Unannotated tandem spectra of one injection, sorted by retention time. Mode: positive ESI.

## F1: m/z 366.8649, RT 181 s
strong (>30%): 84.079 125.067 129.098 159.086 244.158 256.136 284.130
medium (5-30%): 70.064 127.083 130.061 130.081 147.108 181.091 187.081 208.102 272.167 354.203 355.188

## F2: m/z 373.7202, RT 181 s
strong (>30%): 86.094 136.071 167.076 175.113 185.159 233.121 235.137 244.158 261.115
medium (5-30%): 70.064 72.079 147.107 158.087 185.086 196.138 197.122 257.153 274.179

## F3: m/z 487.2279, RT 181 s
strong (>30%): 136.071
medium (5-30%): 110.068 119.045 120.077 129.098 137.073 147.039 165.049 181.091 182.076 207.117 226.111 235.111 240.128 292.120 354.156 390.155 407.179

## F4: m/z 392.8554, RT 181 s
strong (>30%): 110.067 129.098
medium (5-30%): 70.064 84.078 120.076 136.071 155.084 165.050 217.125 226.119 226.148 240.122 248.142 266.154 293.142 310.167 341.169 377.181

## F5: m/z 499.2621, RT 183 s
strong (>30%): 86.094 110.067 129.098 131.114 263.131
medium (5-30%): 226.113 235.113 244.123 264.133 339.194 354.167 382.175 400.185 450.220 466.263 467.250 468.234 494.257

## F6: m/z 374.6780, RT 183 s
strong (>30%): 86.094 147.108 167.076 185.086 196.138 197.122 217.128 244.158
medium (5-30%): 70.063 84.042 120.077 122.056 129.098 130.082 132.098 152.102 214.149 233.090

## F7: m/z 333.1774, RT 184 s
strong (>30%): 84.079 110.068 129.098 136.071
medium (5-30%): 70.063 84.042 86.094 120.077 130.082 166.056 172.102 176.112 181.055 198.081 226.112 230.143 263.130 288.194

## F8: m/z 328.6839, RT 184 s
strong (>30%): 129.098 136.070 147.108 244.158
medium (5-30%): 70.064 84.079 86.094 104.050 130.064 130.082 172.102 175.084 226.148 230.143 233.121 235.137 240.163 245.160

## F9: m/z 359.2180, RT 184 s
strong (>30%): 86.094 141.097 155.113 183.107 200.133
medium (5-30%): 87.053 98.020 110.020 113.104 132.097 138.087 156.117 166.081 171.107 201.136 245.178 283.156 325.167

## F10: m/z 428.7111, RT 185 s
strong (>30%): 86.093 129.097 155.077 157.093 185.085 186.118 227.095 284.116
medium (5-30%): 70.063 127.083 141.098 148.055 169.092 199.100 226.112 256.124 324.144 411.176

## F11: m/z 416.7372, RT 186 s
strong (>30%): 86.094 115.083 136.071 147.108 157.128 198.117 226.111 389.170
medium (5-30%): 70.064 129.098 130.081 202.080 227.114 247.100 249.151 260.188 264.126 324.679

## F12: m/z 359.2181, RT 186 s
strong (>30%): 86.094 141.097 155.113 183.107 200.132
medium (5-30%): 87.052 98.021 110.020 113.104 132.098 138.087 156.116 166.080 171.106 201.134 245.178 283.158 325.168

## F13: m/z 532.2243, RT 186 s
strong (>30%): 129.097 171.070 173.124 201.117 219.074
medium (5-30%): 86.093 102.052 104.049 120.074 128.101 147.107 175.085 213.115 214.119 229.114 254.103 264.087 275.201

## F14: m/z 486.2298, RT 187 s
strong (>30%): 110.067 207.117 235.110 263.132 354.156
medium (5-30%): 129.098 136.071 155.077 166.056 166.081 215.132 236.115 251.142 253.108 272.154 290.144 355.160 372.165

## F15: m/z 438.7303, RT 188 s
strong (>30%): 84.078 129.097 136.070 147.038 204.096 226.111 391.220
medium (5-30%): 84.042 86.093 102.051 120.076 148.055 198.116 203.095 231.087 256.155 292.155 292.191

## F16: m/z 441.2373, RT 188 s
strong (>30%): 84.078 86.093 129.098 136.070 147.038 204.094 226.110
medium (5-30%): 84.042 102.052 120.076 140.065 148.053 203.094 231.091 256.155 292.154 292.190 391.219

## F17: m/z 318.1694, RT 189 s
strong (>30%): 146.054 188.063
medium (5-30%): 86.093 132.076 144.075 159.085 189.066 205.089
weak (<5%): 118.060 130.060 141.097 147.058 170.054

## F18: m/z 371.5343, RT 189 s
strong (>30%): 84.078 125.066 129.097 144.096 159.085 256.135 258.171 284.128
medium (5-30%): 70.063 127.081 130.060 161.122 181.090 208.100 257.137 272.165 368.214 369.201

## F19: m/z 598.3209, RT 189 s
strong (>30%): 158.086 183.142 186.080 285.145
medium (5-30%): 141.060 175.112 187.083 199.100 211.136 226.109 267.134 268.119 272.126 286.148 312.180 456.252 456.753 583.299

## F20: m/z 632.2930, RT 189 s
strong (>30%): 262.094 395.680 436.213
medium (5-30%): 86.094 102.051 110.067 197.122 215.130 226.111 228.042 243.124 245.067 266.115 323.134 331.162 355.148 408.218 437.216

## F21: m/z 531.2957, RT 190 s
strong (>30%): 169.127 185.158 197.121 198.117 226.110 354.201 383.189 400.215 425.235
medium (5-30%): 70.063 86.094 115.082 129.097 175.112 233.119 240.126 356.179 524.300

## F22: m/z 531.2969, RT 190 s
strong (>30%): 115.082 129.097 169.127 175.113 185.158 197.121 198.117 226.110 354.201 383.190 400.216 425.235
medium (5-30%): 70.063 86.094 233.120 240.126 356.181 524.301

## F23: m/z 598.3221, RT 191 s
strong (>30%): 158.086 183.142 186.081 285.145
medium (5-30%): 141.060 159.089 175.113 187.083 199.101 211.136 226.110 268.120 272.126 286.147 312.180 456.253 456.753 583.298

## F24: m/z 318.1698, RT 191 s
strong (>30%): 146.054 188.064
medium (5-30%): 84.079 86.094 129.098 132.075 144.077 159.084 161.120 189.067 205.090 258.171
weak (<5%): 147.056 170.055 217.085 217.128 234.113 260.184

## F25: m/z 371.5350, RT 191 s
strong (>30%): 84.041 84.079 86.093 110.067 129.097 263.129
medium (5-30%): 70.064 102.052 120.077 159.086 166.056 176.111 181.054 197.121 226.110 235.111 256.137 284.128

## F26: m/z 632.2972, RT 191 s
strong (>30%): 228.125 262.094 266.115 436.214
medium (5-30%): 86.093 110.067 155.087 201.115 203.058 226.110 228.042 245.068 323.135 355.148 375.187 395.682 408.220 437.215

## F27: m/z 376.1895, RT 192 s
strong (>30%): 84.042 86.094 110.067 129.098 197.122 263.130
medium (5-30%): 70.063 84.078 101.068 102.051 120.076 166.055 176.112 181.056 223.148 226.112 235.111 251.141

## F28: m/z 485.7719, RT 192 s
strong (>30%): 86.094 175.113 185.159 216.090 228.126 244.085 358.124
medium (5-30%): 72.079 158.088 183.107 200.133 213.152 226.075 271.167 288.194 357.165 401.274 471.203

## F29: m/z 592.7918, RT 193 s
strong (>30%): 136.071
medium (5-30%): 86.094 101.067 137.074 148.055 157.092 171.108 183.108 185.087 219.127 227.095 249.151 261.135 277.145 324.145 334.164 335.168 411.175

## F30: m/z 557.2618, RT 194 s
strong (>30%): 84.043 86.094 129.098 130.046 147.071 173.124 181.055 217.075 217.127 226.112 229.148 245.070 245.122 383.194 400.217
medium (5-30%): 101.069 110.068 216.091

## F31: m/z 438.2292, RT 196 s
strong (>30%): 147.040 204.097 292.195
medium (5-30%): 119.046 148.043 205.101 221.123 275.169 276.172 293.199 438.228
weak (<5%): 72.080 129.135 146.162 203.114 218.110 274.183

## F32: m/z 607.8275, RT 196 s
strong (>30%): 158.089 183.144 186.082 285.150
medium (5-30%): 86.094 136.071 141.062 171.109 197.123 211.140 226.113 268.122 286.148 300.149 312.185 463.266 463.766 597.318

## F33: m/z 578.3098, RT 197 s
strong (>30%): 136.073 173.125 201.120 279.129 300.187
medium (5-30%): 116.068 174.129 202.123 235.140 244.125 280.132 301.191
weak (<5%): 72.080 86.095 137.077 255.167 263.134 463.248

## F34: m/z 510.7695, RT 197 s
strong (>30%): 266.120 323.141 408.229 436.223
medium (5-30%): 84.043 86.095 102.054 110.069 115.085 155.090 226.115 231.167 249.095 299.164 305.130 355.155 409.231 437.226

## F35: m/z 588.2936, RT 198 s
strong (>30%): 166.083 169.131 197.125 263.134 326.166
medium (5-30%): 70.065 120.079 170.134 181.094 198.128 209.089 264.138 327.169 374.166 392.176 588.293
weak (<5%): 199.105 298.170

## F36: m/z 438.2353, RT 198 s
strong (>30%): 147.042 204.100 292.200
medium (5-30%): 119.048 148.046 205.103 221.126 275.173 293.202 438.236
weak (<5%): 203.116 218.115 274.189 276.176

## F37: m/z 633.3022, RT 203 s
strong (>30%): 129.104 153.068 157.136 170.095 218.099 246.095 317.133
medium (5-30%): 86.098 104.055 120.082 159.061 185.131 216.138 228.138 229.068 258.095 283.080 313.192

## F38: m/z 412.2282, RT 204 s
strong (>30%): 120.082 199.111 204.138 227.106
medium (5-30%): 70.067 84.083 103.056 121.086 129.104 130.089 147.116 186.126 201.126 228.108 229.121 326.176 338.692 351.208

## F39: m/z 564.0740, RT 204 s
strong (>30%): 86.098 129.104 132.103 175.092 203.088 233.153
medium (5-30%): 70.068 104.055 130.070 171.114 181.100 187.147 197.131 199.110 215.142 226.159 329.187 519.297

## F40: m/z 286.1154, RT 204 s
strong (>30%): 163.078 164.085 197.066
medium (5-30%): 107.087 123.046 124.053 135.082 141.003 149.062 151.059 155.018 165.089 179.055 198.069
weak (<5%): 117.072 136.087 139.023 169.071

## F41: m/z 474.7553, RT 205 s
strong (>30%): 86.099 120.083 157.137 166.090 185.133 216.103 244.099 299.179
medium (5-30%): 84.047 87.057 226.087 228.139 276.142 277.126 328.138 357.186 373.159 428.225

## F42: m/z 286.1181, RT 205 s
strong (>30%): 135.083 163.079 164.087 197.068
medium (5-30%): 107.088 123.046 141.002 149.064 151.061 155.018 165.091 169.073 179.057
weak (<5%): 117.072 124.052 164.032 198.071 199.066

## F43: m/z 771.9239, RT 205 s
strong (>30%): 157.101 171.080 173.096 185.097 189.128 228.139 411.198 419.729 483.760 484.263 524.286 533.297 533.798 583.822 584.322 704.376 704.877 739.381

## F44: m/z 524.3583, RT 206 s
strong (>30%): 169.137 197.133
medium (5-30%): 70.067 86.099 116.073 157.101 170.140 185.169 198.136 211.149 213.129 213.165 215.145 310.220 311.221 312.200 313.201
weak (<5%): 214.169

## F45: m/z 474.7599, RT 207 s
strong (>30%): 86.100 120.085 129.106 157.139 166.092 185.134 213.094 216.106 226.090 226.126 230.123 244.101
medium (5-30%): 84.047 228.142 231.123 277.128 299.180 357.190

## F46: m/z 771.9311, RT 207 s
strong (>30%): 157.102 171.082 173.098 185.098 189.128 228.142 254.121 419.733 437.253 483.764 524.291 533.301 533.802 583.827 584.328 659.859 704.382 739.387

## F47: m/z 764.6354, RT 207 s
strong (>30%): 129.106 263.148
medium (5-30%): 84.048 86.099 101.074 110.075 129.069 199.078 240.106 240.142 245.085 257.132 264.151 328.128 400.210 494.286 740.141 764.635

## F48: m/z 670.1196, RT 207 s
strong (>30%): 84.085 86.099 120.084 129.107 197.134 215.145 226.126 243.142 330.214 365.200 493.803 519.345 642.334
medium (5-30%): 147.118 169.141 274.098 415.282 468.267

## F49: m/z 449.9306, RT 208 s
strong (>30%): 120.085 129.106 143.122 186.130 199.114 217.141 227.110 245.137 326.182
medium (5-30%): 70.068 72.084 84.084 130.091 141.107 218.144 258.153 276.165 333.202

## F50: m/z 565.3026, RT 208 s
strong (>30%): 86.100 110.075 129.107 175.095 197.134 203.092 226.126 325.199 339.215 438.288 468.261
medium (5-30%): 70.068 84.084 136.080 147.118 198.130 233.157 365.199

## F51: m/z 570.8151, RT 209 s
strong (>30%): 136.080 217.141 235.152 270.129 337.235
medium (5-30%): 70.068 110.075 155.087 183.156 218.144 245.136 263.147 317.679 365.230 474.299 480.273 502.295 537.298

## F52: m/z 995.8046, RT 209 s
strong (>30%): 120.085 147.082 165.108 248.134 259.117 274.101 276.143 474.216 658.397 691.364 743.919 744.417 829.430 963.146 963.479 995.806
medium (5-30%): 692.363 963.815

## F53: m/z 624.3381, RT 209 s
strong (>30%): 622.050
medium (5-30%): 540.024
weak (<5%): 393.983 478.005 558.035

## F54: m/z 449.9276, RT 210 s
strong (>30%): 120.084 129.105 143.121 186.129 199.113 217.139 227.108 245.135
medium (5-30%): 70.068 72.083 84.083 141.105 169.101 218.142 228.110 258.151 276.163 326.178

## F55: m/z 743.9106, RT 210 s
strong (>30%): 86.099 216.103 230.120 233.156 243.116 244.099 329.190 330.177 355.171 395.707 426.245 436.241 484.304 658.395 716.339 741.412
medium (5-30%): 199.112 228.140

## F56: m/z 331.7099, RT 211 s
strong (>30%): 86.098 113.109 120.083 141.105 155.120 175.123 253.172 288.209 305.167 322.194
medium (5-30%): 110.026 112.089 115.089 166.089 183.142 185.108 200.145 263.144

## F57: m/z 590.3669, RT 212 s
strong (>30%): 233.133 261.128 281.155 378.210
medium (5-30%): 70.067 136.077 185.168 213.163 234.135 262.131 282.158 379.213
weak (<5%): 86.098 137.081 186.171 235.144 279.140 380.215

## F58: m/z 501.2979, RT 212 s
strong (>30%): 86.098 110.073 115.089 129.105 155.089 158.095 175.122 199.112 226.123 227.106 231.128 244.097 266.130 271.182 288.208 355.169 401.296 436.239

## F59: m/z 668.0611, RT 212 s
strong (>30%): 86.099 115.089 129.104 175.122 226.123 231.128 355.167 373.746 436.242 451.774 515.341 516.295 516.798 565.828 566.335 592.332 644.387 668.061

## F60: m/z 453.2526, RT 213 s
strong (>30%): 86.098 102.056 120.082 129.104 157.062 171.079 175.121 181.063 199.074 200.142 216.100 227.106 244.096 253.169 288.206 305.165 322.192 435.278

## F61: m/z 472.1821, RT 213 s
strong (>30%): 130.051 197.066 240.109
medium (5-30%): 84.046 112.041 131.054 163.077 164.084 167.018 177.035 198.069 223.081 241.113 251.076 306.120 343.138 397.148
weak (<5%): 224.085

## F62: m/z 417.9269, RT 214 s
strong (>30%): 129.104 136.077 230.153 239.153 329.223
medium (5-30%): 70.067 84.082 183.152 212.142 233.131 235.147 254.153 256.170 261.126 275.154 311.211 321.161 369.255

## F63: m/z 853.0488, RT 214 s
strong (>30%): 120.082 165.104 263.143 276.138 853.049
medium (5-30%): 101.072 110.073 240.102 259.110 264.145 328.129 345.159 400.203 474.204 820.053 820.390 820.724 821.059

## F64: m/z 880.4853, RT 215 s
strong (>30%): 880.485
medium (5-30%): 110.072 155.094 249.101 266.127 323.149 408.239 436.235 437.236
weak (<5%): 175.120 186.088 267.130 299.174 305.138 409.242 662.870 871.976 872.480

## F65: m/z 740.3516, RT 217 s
strong (>30%): 226.121 407.198
medium (5-30%): 188.072 191.119 198.126 219.115 292.132 293.117 310.144 390.171 408.201 520.281 738.391
weak (<5%): 115.088 183.151 211.147 227.124 415.239

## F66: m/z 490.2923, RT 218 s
strong (>30%): 120.082 191.121 226.122
medium (5-30%): 86.098 115.088 121.086 130.088 136.077 147.115 198.127 219.116 227.124 249.164 260.201 264.139 389.189 390.191 423.267

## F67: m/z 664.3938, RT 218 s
strong (>30%): 86.098 199.183 227.179 300.161
medium (5-30%): 171.115 186.126 187.074 200.186 229.097 284.201 374.247 385.251 413.247 471.263 488.291 587.362 658.400 664.393

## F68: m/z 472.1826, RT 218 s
strong (>30%): 130.052 163.077 197.066 223.082 229.157 240.109
medium (5-30%): 112.042 127.088 131.053 155.084 164.084 200.143 228.138 251.078 306.120 343.136 397.152 410.260

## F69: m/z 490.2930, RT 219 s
strong (>30%): 120.083 191.121 226.122
medium (5-30%): 86.098 115.089 121.086 130.088 136.077 147.115 198.127 219.117 227.126 260.201 264.138 389.188 423.268
weak (<5%): 249.164 390.192

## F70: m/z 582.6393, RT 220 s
strong (>30%): 110.073 226.158 263.143
medium (5-30%): 70.067 120.082 129.103 136.077 169.136 181.100 197.131 209.095 217.138 264.145 266.165 326.176 377.196 395.211 526.254

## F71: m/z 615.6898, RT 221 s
strong (>30%): 86.098 132.105 226.123 244.096 355.168 454.238 516.295 516.796 565.829 566.329
medium (5-30%): 87.057 102.057 129.104 226.086 228.137 266.129 436.238 451.773

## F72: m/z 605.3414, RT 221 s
strong (>30%): 136.077 155.083 181.100
medium (5-30%): 127.088 129.104 137.081 159.093 175.122 183.152 211.146 240.175 268.170 292.134 351.208 367.241 399.173 464.763 530.350

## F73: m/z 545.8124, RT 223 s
strong (>30%): 199.112 204.138 217.138 227.108 245.134 326.178 351.210
medium (5-30%): 70.068 120.083 143.121 171.116 218.141 338.694 374.180 450.282 460.758 461.259 473.249

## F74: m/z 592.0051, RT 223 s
strong (>30%): 266.130 436.240
medium (5-30%): 86.099 102.057 110.073 136.078 155.095 226.124 228.139 244.098 285.199 302.225 323.153 355.170 358.143 408.244 437.242 529.358

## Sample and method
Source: Mus musculus
MS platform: impact
Preparation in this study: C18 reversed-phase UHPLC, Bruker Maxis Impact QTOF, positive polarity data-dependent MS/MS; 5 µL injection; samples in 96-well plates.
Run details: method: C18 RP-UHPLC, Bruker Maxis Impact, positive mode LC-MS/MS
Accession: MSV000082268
